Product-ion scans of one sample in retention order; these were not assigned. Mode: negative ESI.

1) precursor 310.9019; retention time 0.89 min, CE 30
154.0248 4
186.0512 9
229.0573 7
274.8807 100
292.8913 55

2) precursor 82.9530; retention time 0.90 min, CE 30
66.9581 3
82.9531 100

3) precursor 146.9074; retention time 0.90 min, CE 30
57.9745 18
61.9872 100
146.9074 28

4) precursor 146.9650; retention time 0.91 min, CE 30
57.9745 14
61.9872 100

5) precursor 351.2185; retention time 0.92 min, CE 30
61.9873 3
96.9591 44
122.9748 3
165.0185 13
171.9498 4
172.9577 10
255.2327 31
269.0452 21
269.2123 3
271.0615 89
274.8807 7
292.8912 5
332.8447 5
351.2180 100

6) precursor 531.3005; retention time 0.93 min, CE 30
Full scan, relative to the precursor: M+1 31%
61.9872 100
122.9749 89
173.0582 33
276.3224 35
372.9168 38
509.2578 39

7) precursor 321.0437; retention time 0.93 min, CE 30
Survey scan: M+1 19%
55.0246 4
59.0301 5
61.9872 22
79.9562 30
80.9640 14
110.8957 4
119.0493 5
121.0284 11
122.0317 14
124.0062 16
142.0195 6
155.9264 4
194.9394 5
236.9212 4
241.0872 11
242.0901 100
293.2582 6

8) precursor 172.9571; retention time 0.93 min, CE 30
154.9464 100
172.9571 14

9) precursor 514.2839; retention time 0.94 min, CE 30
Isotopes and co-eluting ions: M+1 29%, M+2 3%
514.2842 100

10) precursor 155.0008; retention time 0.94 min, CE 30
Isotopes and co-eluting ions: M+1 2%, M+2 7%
59.0127 100
136.9358 3

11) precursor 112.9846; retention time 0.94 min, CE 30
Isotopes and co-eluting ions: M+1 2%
68.9946 100
112.9846 7

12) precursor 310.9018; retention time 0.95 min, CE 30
274.8808 100
292.8914 58

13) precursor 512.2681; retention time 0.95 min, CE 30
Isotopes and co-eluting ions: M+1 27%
414.8321 1
512.2684 100

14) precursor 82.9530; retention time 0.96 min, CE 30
66.9581 4
82.9530 100

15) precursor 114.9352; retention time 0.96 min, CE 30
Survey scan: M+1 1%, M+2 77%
68.9946 1
71.0492 1
97.9301 1
114.9352 100

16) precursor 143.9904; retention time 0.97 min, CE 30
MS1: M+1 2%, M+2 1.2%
61.9872 100

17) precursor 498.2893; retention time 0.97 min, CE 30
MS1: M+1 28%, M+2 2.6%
415.8315 2
416.8296 1
498.2896 100

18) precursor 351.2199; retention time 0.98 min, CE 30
61.9873 3
79.9563 2
96.9591 20
165.0183 4
171.9502 3
172.9578 4
255.2329 30
257.0213 3
269.0457 12
269.1767 3
269.2120 3
269.2490 2
271.0616 39
271.0977 2
274.8814 5
292.8912 4
332.8444 5
351.2183 100

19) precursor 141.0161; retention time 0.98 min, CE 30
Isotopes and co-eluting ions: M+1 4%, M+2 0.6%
59.0127 100
141.0198 13

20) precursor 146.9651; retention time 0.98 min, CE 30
57.9745 17
61.9872 100

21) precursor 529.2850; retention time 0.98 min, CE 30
50.0399 16
61.9872 37
66.8906 16
68.9652 17
70.9445 18
73.9231 16
100.9460 17
121.1116 17
122.9748 100
137.9179 18
155.8978 17
226.8915 18
300.0565 32
413.8231 22
442.0891 23

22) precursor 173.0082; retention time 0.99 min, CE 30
154.9465 100

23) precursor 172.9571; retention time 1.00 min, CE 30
154.9465 100
172.9572 13

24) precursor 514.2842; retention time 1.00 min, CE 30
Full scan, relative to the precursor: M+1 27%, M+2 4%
514.2841 100

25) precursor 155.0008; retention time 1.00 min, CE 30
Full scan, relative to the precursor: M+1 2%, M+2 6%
59.0127 100
136.9357 4

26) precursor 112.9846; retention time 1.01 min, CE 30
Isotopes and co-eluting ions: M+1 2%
68.9947 100
112.9845 7

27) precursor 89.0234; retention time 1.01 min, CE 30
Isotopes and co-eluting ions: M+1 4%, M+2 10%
71.0128 3
79.0093 1
87.0078 2
89.0234 100

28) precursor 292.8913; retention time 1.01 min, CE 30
232.9243 18
274.8808 100
292.8913 23

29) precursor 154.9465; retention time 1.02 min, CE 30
59.0127 100
136.9358 3
154.9465 45

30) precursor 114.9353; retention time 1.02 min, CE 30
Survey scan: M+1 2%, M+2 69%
114.8556 1
114.9353 100
115.0125 1
115.0219 1

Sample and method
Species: Mus musculus
MS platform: Thermo Q Exactive HF-X Orbitrap
Preparation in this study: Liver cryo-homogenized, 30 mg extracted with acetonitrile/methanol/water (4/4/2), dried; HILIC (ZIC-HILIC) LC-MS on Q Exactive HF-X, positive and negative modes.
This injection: extract: acetonitrile/methanol/water 4/4/2; method: HILIC negative mode; treatment: fed (control); material: Liver; genotype: wild type
Project: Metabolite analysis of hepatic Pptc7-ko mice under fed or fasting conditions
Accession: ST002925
